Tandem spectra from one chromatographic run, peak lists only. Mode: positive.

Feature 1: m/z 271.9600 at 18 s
<mass>80.9480 214.0062 82.9450 234.9814 212.9993 212.9749 135.0028 96.9217 62.9822 98.9191 243.0026 140.0680 84.9596 215.0096 235.9835 87.9769</mass>
<intensity>999 979 276 217 149 72 70 69 45 36 29 27 26 25 22 21</intensity>

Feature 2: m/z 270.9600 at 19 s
<mass>80.9480 234.9812 243.0035 212.9995 261.0141 84.9598 214.0062 212.9751 85.0286 140.0686 224.9934 252.9884 252.9564 140.1433 180.9352</mass>
<intensity>999 226 154 151 99 95 70 49 31 26 24 22 21 20 20</intensity>

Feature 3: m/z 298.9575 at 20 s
<mass>80.9480 211.0155 135.0027 207.0437 276.9417 98.9754 195.0202 130.0501 174.0142 196.9740 58.0659 177.0333 164.9314 158.9966 224.0434 177.0078 257.0271 186.9691 56.9653 152.0334 212.0170</mass>
<intensity>999 809 522 404 275 140 124 124 104 98 92 80 78 70 69 66 65 61 61 61 59</intensity>

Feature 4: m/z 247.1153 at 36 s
<mass>247.1147 215.0890 160.0756 224.9273 84.9598 72.0809 100.0758 182.9559 53.9558 215.9569 228.9732</mass>
<intensity>999 668 110 98 30 26 26 22 18 17 16</intensity>

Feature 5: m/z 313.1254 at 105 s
<mass>313.1259 248.9001 192.9107 272.8661 84.9601 290.8787 174.8979 73.0942 65.0224</mass>
<intensity>999 389 122 92 84 74 69 67 56</intensity>

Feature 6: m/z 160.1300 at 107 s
<mass>113.9637 72.9374 90.9477 131.9742 56.9427 148.9769 154.9901 141.9585 130.9663 88.9321 106.9426 99.9480 89.9399 107.9504 108.9582 125.9609 118.9426 74.9531 137.9866 112.9559 124.9533 72.0810 127.9795 100.1121 136.9534</mass>
<intensity>999 836 379 284 216 128 127 107 99 86 62 58 49 48 44 44 40 35 34 34 32 31 30 25 22</intensity>

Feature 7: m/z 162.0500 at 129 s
<mass>84.9598 139.9820 116.9659 80.9452 102.9702 125.9864 138.9860 121.9579 143.9970 98.9556 137.9871 138.0345</mass>
<intensity>999 591 168 154 116 112 105 97 78 42 24 22</intensity>

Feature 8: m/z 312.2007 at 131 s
<mass>248.9005 117.0546 84.9600 288.9260 266.9127 267.1443 174.8994 192.9100 247.0282 103.8981 56.0104</mass>
<intensity>999 802 706 294 214 204 182 161 133 127 101</intensity>

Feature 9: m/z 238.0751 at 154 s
<mass>215.0590 59.0496 233.0697 238.0743 206.1182 197.0480 134.9039 89.0598 172.9538 84.9599 220.0969 56.9653 156.0331 178.1232 186.9206 219.2298 215.0122</mass>
<intensity>999 404 288 185 157 151 45 40 38 37 28 27 22 21 21 20 20</intensity>

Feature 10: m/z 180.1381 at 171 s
<mass>56.9653 97.9913 116.0019 180.1379 116.9721 139.0178 140.0681 113.9637 139.9874 111.9682</mass>
<intensity>999 491 155 136 49 47 35 22 22 21</intensity>

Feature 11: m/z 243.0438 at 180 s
<mass>179.0005 197.0122 116.9636 202.0163 215.0224 160.9900 187.0073 220.0286 134.9738 142.9821 105.0335 220.9926 72.9375 56.9652 132.9588 169.0859 219.0912 139.9821 225.0596 202.0690 193.0151 149.0484 211.0952 238.0059 67.0545 99.9616 63.0266</mass>
<intensity>999 854 261 231 205 194 187 157 153 131 126 112 98 92 41 38 34 34 32 31 28 28 28 28 24 22 21</intensity>

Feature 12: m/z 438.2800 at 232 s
<mass>438.2847 274.2162 275.2206 292.2263 89.0598 246.2204</mass>
<intensity>999 710 87 79 45 44</intensity>

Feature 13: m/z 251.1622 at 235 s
<mass>251.1611 218.1555 233.1541 97.0652 59.0497 95.0492 228.9159 84.9600 116.0831 135.0801</mass>
<intensity>999 139 57 52 51 46 45 44 42 37</intensity>

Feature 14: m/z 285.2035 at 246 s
<mass>285.2032 240.2321 81.0702 57.0703 184.9539 105.0696</mass>
<intensity>999 124 106 65 63 61</intensity>

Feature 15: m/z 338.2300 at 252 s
<mass>320.2216 288.1947 338.2332 321.2254 232.9282 84.9597 297.1408</mass>
<intensity>999 169 138 79 72 27 25</intensity>

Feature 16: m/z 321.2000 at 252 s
<mass>321.2037 281.1351 304.2261 299.1143 93.9554 50.0256 80.0642</mass>
<intensity>999 597 100 62 50 47 38</intensity>

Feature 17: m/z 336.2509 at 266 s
<mass>336.2549 296.0575 273.0426 318.2430 72.9375 90.9478 188.0370 295.1224 314.0458 163.0053 132.9585 70.9581 99.0441 84.9603 139.1113 187.0041 186.9695 313.1313 261.1465 226.1217 113.9637 147.0098 302.7101 55.0415</mass>
<intensity>999 454 355 316 231 135 123 99 93 93 89 75 70 69 67 66 66 66 64 64 59 58 57 49</intensity>

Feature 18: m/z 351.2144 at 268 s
<mass>351.2147 204.1048 296.9247 119.9368</mass>
<intensity>999 50 50 43</intensity>

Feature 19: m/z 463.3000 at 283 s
<mass>285.1844 267.1738 445.2929 249.1643 85.0650 286.1874 252.1512 143.0861 187.1130 113.0595 248.7945 78.0396 122.9683 89.0232</mass>
<intensity>999 450 169 131 77 63 40 37 36 35 34 33 33 30</intensity>

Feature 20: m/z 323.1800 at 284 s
<mass>323.1825 304.2270 305.2304 74.9313 254.8387 115.9577 276.9010 52.9417 277.7426 69.0532 125.0601 170.8918 60.0246</mass>
<intensity>999 573 127 86 81 81 76 76 74 72 70 67 59</intensity>

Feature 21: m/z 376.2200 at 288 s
<mass>335.1891 317.1788 358.2064 353.2005 285.1375 329.1280 311.1156 336.1921 147.1778 180.2152 156.8816 101.9329</mass>
<intensity>999 543 211 167 89 85 58 51 44 42 38 35</intensity>

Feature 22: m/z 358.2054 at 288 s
<mass>335.1888 317.1791 358.2038 129.1082 96.0399</mass>
<intensity>999 692 288 66 54</intensity>

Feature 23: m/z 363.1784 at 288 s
<mass>363.1771 299.1165 152.0569 317.1278 351.7939 305.2739 232.1745 52.0427</mass>
<intensity>999 150 116 93 66 61 59 57</intensity>

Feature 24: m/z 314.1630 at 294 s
<mass>84.9598 273.1366 291.1475 314.1631 102.9701 125.9862 97.1012 120.9806 69.0701 255.1263 95.0852 245.1407 261.1834 121.1006 83.0855 56.9652 143.9972 81.0700 292.1504</mass>
<intensity>999 553 511 181 108 69 66 32 32 30 29 28 25 23 22 21 21 20 20</intensity>

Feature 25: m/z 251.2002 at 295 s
<mass>251.1982 233.1899 155.1064 137.0960 95.0855 191.1426 175.1484 109.1013 119.0853 215.1792 81.0703 191.1793 113.0961 173.1321 121.1014 57.0704 71.0858 59.0497 69.0701 67.0546 189.1642 135.1162 93.0700 85.0650 111.0806 97.1016 149.1324 105.0703 133.1009 99.0805 123.0806 83.0856 107.0857 147.1162 69.0451 97.0648</mass>
<intensity>999 500 424 366 348 290 237 215 200 196 183 153 137 127 125 122 109 107 96 96 90 84 60 58 56 52 51 50 48 47 44 42 42 41 37 37</intensity>

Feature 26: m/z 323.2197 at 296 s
<mass>323.2190 74.9312 305.1747 304.2265 277.8492 265.1764 254.8381 175.0555 258.0808 59.9387 84.9603 93.0168 61.9864</mass>
<intensity>999 217 102 81 78 74 67 62 61 53 52 52 51</intensity>

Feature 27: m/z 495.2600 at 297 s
<mass>495.2531 89.0601 330.2769 214.9890 316.2211 304.2855 142.0120 394.6910 151.0161 92.8690 63.8977</mass>
<intensity>999 100 94 77 76 75 74 71 69 64 58</intensity>

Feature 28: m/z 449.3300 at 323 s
<mass>271.2052 253.1948 289.2158 449.3304 272.2078 159.1176 161.1328 283.2410 412.6872 157.1005 96.8971 220.8518 90.9344 90.0543</mass>
<intensity>999 427 320 129 45 40 39 37 36 34 32 30 29 28</intensity>

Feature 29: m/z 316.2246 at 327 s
<mass>316.2251 246.1446 81.0702 252.0392 57.0703</mass>
<intensity>999 61 53 44 40</intensity>

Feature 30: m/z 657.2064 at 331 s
<mass>616.1771 557.1628 617.1779 89.0598 498.1516 558.1632 133.0860 279.2315 87.0441</mass>
<intensity>999 273 165 103 78 61 28 27 26</intensity>

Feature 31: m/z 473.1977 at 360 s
<mass>473.1975 455.1866 319.1939 210.9680 154.9418 337.2048 172.9523 228.9787 136.9312 360.2220 192.9573 399.1604 456.1908 177.9580 455.2497 233.9840 251.9957 190.9628 246.9885 320.1957 417.1697 195.9678 414.0220 295.1356 309.3349 407.3417 181.8535 61.0933</mass>
<intensity>999 385 272 254 236 234 225 181 156 67 61 59 39 39 20 16 16 15 13 13 13 11 11 10 9 9 9 9</intensity>

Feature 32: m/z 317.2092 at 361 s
<mass>317.2063 95.0853 109.1007 67.0546</mass>
<intensity>999 24 18 13</intensity>

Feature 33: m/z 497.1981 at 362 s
<mass>479.1869 343.1948 497.1985 210.9683 154.9418 172.9523 228.9792 136.9312 473.1961 480.1877 184.0737 344.1974 423.1589 192.9570 361.2057 474.2027 455.1857 456.1895 56.9653 384.2190 319.1956</mass>
<intensity>999 669 252 251 215 197 171 148 109 96 78 61 56 55 49 39 26 24 23 22 21</intensity>

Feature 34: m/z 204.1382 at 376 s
<mass>204.1382 113.9637 131.9742 154.9901 121.9577 72.9373 189.1148 127.9791 139.9819 163.0502</mass>
<intensity>999 652 182 149 107 44 32 21 17 15</intensity>

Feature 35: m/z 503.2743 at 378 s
<mass>467.2976 468.3007 503.2746 86.0965</mass>
<intensity>999 147 141 28</intensity>

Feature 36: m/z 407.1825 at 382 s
<mass>407.1828 325.1455 343.1566 366.1730 384.1597 323.1296 344.1589 273.1100 307.1560</mass>
<intensity>999 116 114 57 9 8 7 6 5</intensity>

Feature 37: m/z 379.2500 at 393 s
<mass>379.2467 337.2039 338.2074 319.1956 81.0696 89.0598 264.2679 259.1226 95.0855</mass>
<intensity>999 118 102 101 84 83 58 52 49</intensity>

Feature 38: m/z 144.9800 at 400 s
<mass>121.9661 62.9294 144.9821 103.9555 122.0191 131.9617</mass>
<intensity>999 203 152 145 30 23</intensity>

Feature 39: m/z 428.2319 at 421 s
<mass>285.1734 303.1838 387.2055 308.1893 341.2002 267.1624 326.2003 286.1767 382.2264 131.0016 428.2340 304.1875 359.2112 388.2091 112.9910 149.0122 56.9653 349.2157 299.1880</mass>
<intensity>999 526 302 194 186 146 88 57 46 45 39 34 34 33 31 27 23 23 22</intensity>

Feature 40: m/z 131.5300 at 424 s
<mass>87.0041 88.0042 113.9636 77.9989 111.0201 97.0095 110.0200 89.0019 115.9640 94.0119 96.0094 99.0135 95.0120 98.0073 112.0179 78.9990 100.0142 116.9719 90.0084 117.9594</mass>
<intensity>999 644 347 277 186 182 170 131 100 64 49 47 43 40 38 37 28 26 24 22</intensity>

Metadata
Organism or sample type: Mus musculus
Acquired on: Q Exactive
Study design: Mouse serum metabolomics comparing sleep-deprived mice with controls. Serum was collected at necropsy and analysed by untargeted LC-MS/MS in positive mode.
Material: serum
Extract: methanol-water (4:1)
Method: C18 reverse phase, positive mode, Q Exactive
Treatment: control (no sleep deprivation)
Health: healthy
Strain: C57BL/6N
Study: ONR Primary - plasma
